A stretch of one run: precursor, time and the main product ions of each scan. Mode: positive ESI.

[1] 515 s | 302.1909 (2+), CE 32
mz, Relative
84.081, 120
110.071, 280
114.396, 100
121.042, 113
139.112, 347
146.823, 105
245.220, 109
248.189, 200
257.194, 863
279.188, 199
279.687, 114
280.197, 999
287.860, 145
465.267, 160

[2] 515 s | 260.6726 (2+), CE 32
mz, Relative
67.054, 134
84.081, 354
168.925, 87
185.928, 109
203.939, 116
213.961, 150
231.973, 82
251.667, 374
252.170, 91
260.673, 999
373.248, 233
374.239, 92
392.243, 99
503.314, 127

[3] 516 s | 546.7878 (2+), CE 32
mz, Relative
83.086, 105
84.045, 106
86.097, 263
93.070, 154
110.071, 200
136.076, 199
182.081, 109
340.190, 119
386.196, 404
387.203, 113
398.198, 97
496.268, 123
514.280, 999
515.286, 262

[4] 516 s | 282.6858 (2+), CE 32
mz, Relative
74.060, 267
84.081, 429
102.056, 204
120.066, 478
183.493, 110
237.173, 217
253.882, 350
267.893, 165
273.681, 151
282.686, 999
285.015, 394
300.064, 648
301.060, 285
417.315, 499

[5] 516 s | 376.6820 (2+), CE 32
mz, Relative
125.082, 196
151.099, 529
156.078, 198
162.091, 158
164.107, 999
176.107, 355
177.115, 259
178.122, 205
190.122, 293
191.131, 269
204.138, 189
206.153, 194
249.172, 646
250.179, 200

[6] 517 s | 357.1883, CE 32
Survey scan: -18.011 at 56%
mz, Relative
84.080, 39
86.096, 47
110.072, 36
216.121, 25
357.191, 999

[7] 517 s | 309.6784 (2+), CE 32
mz, Relative
84.044, 311
110.071, 748
136.077, 268
147.077, 288
156.078, 487
176.082, 275
208.881, 298
221.104, 496
249.099, 817
267.109, 639
291.668, 698
292.164, 541
299.201, 999
317.211, 452

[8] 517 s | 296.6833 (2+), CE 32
mz, Relative
84.044, 240
84.081, 78
130.050, 428
255.681, 92
264.188, 73
264.693, 81
265.020, 67
273.693, 72
279.173, 78
281.052, 209
283.031, 194
299.062, 999
417.312, 211
419.327, 145

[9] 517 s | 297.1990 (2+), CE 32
mz, Relative
84.045, 279
130.050, 455
255.685, 92
264.692, 84
265.022, 79
273.694, 59
279.175, 105
281.051, 240
283.030, 200
299.062, 999
300.065, 85
336.253, 58
417.312, 163
419.326, 140

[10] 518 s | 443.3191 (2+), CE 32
mz, Relative
70.065, 94
81.070, 363
84.044, 91
84.081, 449
99.081, 197
110.071, 98
112.112, 467
129.103, 190
129.138, 91
376.271, 140
425.320, 265
425.810, 176
434.314, 999
434.818, 487

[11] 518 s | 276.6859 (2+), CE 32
mz, Relative
60.045, 252
84.081, 813
185.589, 246
194.594, 237
201.161, 278
208.884, 379
218.870, 249
236.166, 325
244.679, 818
258.158, 364
258.672, 317
267.680, 854
276.686, 999
351.229, 232

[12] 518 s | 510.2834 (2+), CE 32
mz, Relative
84.080, 90
86.095, 87
110.071, 305
123.043, 85
156.077, 138
201.123, 88
470.290, 330
478.264, 128
492.277, 172
492.761, 89
496.289, 87
501.278, 999
501.780, 501
625.359, 116

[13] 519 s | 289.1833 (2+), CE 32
mz, Relative
87.055, 253
99.008, 114
200.154, 112
213.661, 97
219.144, 199
227.657, 999
228.158, 251
236.662, 333
237.164, 104
240.149, 158
241.655, 121
259.665, 180
417.313, 177
463.316, 222

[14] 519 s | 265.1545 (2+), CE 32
mz, Relative
110.071, 714
122.072, 186
150.067, 82
156.077, 867
167.092, 286
178.061, 175
195.088, 429
203.143, 100
213.098, 665
265.155, 268
281.190, 105
299.201, 999
300.204, 153
317.211, 123

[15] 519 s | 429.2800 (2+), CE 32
mz, Relative
81.070, 177
84.081, 371
110.071, 186
114.103, 146
376.243, 136
378.263, 146
379.266, 111
402.261, 231
411.274, 397
411.766, 133
419.778, 227
420.275, 832
420.777, 484
429.284, 999

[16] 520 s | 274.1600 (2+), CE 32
mz, Relative
110.072, 618
122.071, 138
156.077, 881
161.597, 173
167.092, 262
178.060, 145
195.088, 458
213.098, 764
217.623, 113
265.155, 185
265.670, 379
299.201, 999
300.205, 160
317.211, 179

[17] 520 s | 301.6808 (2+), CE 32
mz, Relative
84.044, 999
101.070, 441
137.046, 143
247.162, 142
260.669, 185
269.672, 284
270.174, 143
278.680, 135
292.677, 146
410.278, 275
428.291, 596
429.292, 162
455.301, 176
456.279, 331

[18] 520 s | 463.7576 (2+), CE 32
mz, Relative
74.060, 352
84.045, 239
84.081, 411
86.097, 275
110.072, 501
140.071, 249
156.077, 531
203.103, 637
231.098, 377
334.237, 256
418.296, 999
454.761, 275
463.761, 471
696.420, 797

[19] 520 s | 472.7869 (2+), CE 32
mz, Relative
74.060, 54
84.081, 94
86.096, 224
101.071, 107
129.102, 432
142.123, 63
187.144, 999
188.147, 62
215.139, 306
242.186, 104
243.135, 86
375.225, 75
488.304, 46
730.435, 135

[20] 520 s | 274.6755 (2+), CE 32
mz, Relative
70.065, 64
110.072, 73
154.590, 49
156.077, 99
161.597, 120
167.092, 45
175.119, 38
195.087, 49
213.098, 82
217.623, 50
265.671, 255
266.173, 89
274.676, 999
299.201, 106

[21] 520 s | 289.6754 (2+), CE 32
mz, Relative
87.055, 314
99.008, 144
200.154, 161
218.652, 230
219.146, 177
227.657, 999
228.159, 253
236.662, 257
240.149, 154
250.660, 162
280.670, 209
289.675, 203
417.311, 227
463.316, 226

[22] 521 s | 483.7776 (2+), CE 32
mz, Relative
74.060, 89
84.081, 98
86.097, 199
101.071, 91
110.072, 180
129.103, 111
148.061, 89
187.144, 738
201.124, 103
215.139, 161
483.779, 999
623.378, 98
752.415, 303
753.413, 85

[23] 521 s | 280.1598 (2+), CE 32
mz, Relative
60.045, 390
71.086, 65
88.040, 86
106.050, 257
110.072, 94
205.098, 85
214.099, 115
262.152, 164
263.611, 136
271.154, 999
271.655, 286
280.162, 161
408.263, 130
436.259, 201

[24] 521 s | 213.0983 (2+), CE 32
mz, Relative
88.075, 290
110.072, 907
122.072, 158
156.077, 999
159.014, 198
167.092, 343
168.975, 198
178.062, 156
182.991, 116
183.911, 365
195.087, 586
198.987, 604
201.924, 135
213.095, 614

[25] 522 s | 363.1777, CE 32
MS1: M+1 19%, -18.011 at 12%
mz, Relative
84.080, 28
110.070, 25
301.180, 28
333.892, 16
345.167, 121
363.176, 999

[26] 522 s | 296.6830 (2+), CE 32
mz, Relative
84.045, 272
102.055, 138
200.153, 112
241.673, 174
255.672, 196
264.676, 249
278.673, 134
281.052, 186
283.031, 186
287.678, 348
288.179, 144
296.683, 605
299.062, 999
427.297, 102

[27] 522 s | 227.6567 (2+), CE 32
mz, Relative
84.960, 186
135.584, 241
139.086, 281
168.925, 584
183.913, 301
185.928, 514
186.936, 271
203.939, 741
212.945, 191
213.960, 192
218.652, 875
219.150, 213
227.657, 999
379.276, 237

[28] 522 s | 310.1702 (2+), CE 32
mz, Relative
81.070, 170
85.029, 999
110.072, 419
130.051, 236
136.076, 457
147.076, 392
156.078, 489
221.104, 226
249.098, 425
251.129, 284
267.107, 381
299.199, 549
301.685, 234
317.211, 226

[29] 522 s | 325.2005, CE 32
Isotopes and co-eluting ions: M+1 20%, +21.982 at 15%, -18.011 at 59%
mz, Relative
81.070, 594
84.081, 900
95.086, 649
117.071, 608
129.070, 640
131.086, 488
143.085, 547
155.087, 499
169.100, 501
202.873, 640
217.122, 794
220.882, 757
271.167, 999
296.953, 605

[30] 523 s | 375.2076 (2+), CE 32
mz, Relative
70.065, 117
71.049, 26
71.086, 15
112.087, 58
116.071, 18
158.093, 18
175.120, 55
185.097, 15
262.129, 35
366.202, 40
375.208, 999
418.255, 17
547.298, 18
593.310, 43

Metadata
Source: Homo sapiens
MS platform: Thermo Q Exactive HF-X Orbitrap
This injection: birth outcome: Not-live birth; material: seminal plasma; clinical group: low semen quality; seminal quality: LSQ; chromatography: Reversed phase; Acquity UPLC HSS T3 C18 (100 x 2.1mm, 1.8um)
Data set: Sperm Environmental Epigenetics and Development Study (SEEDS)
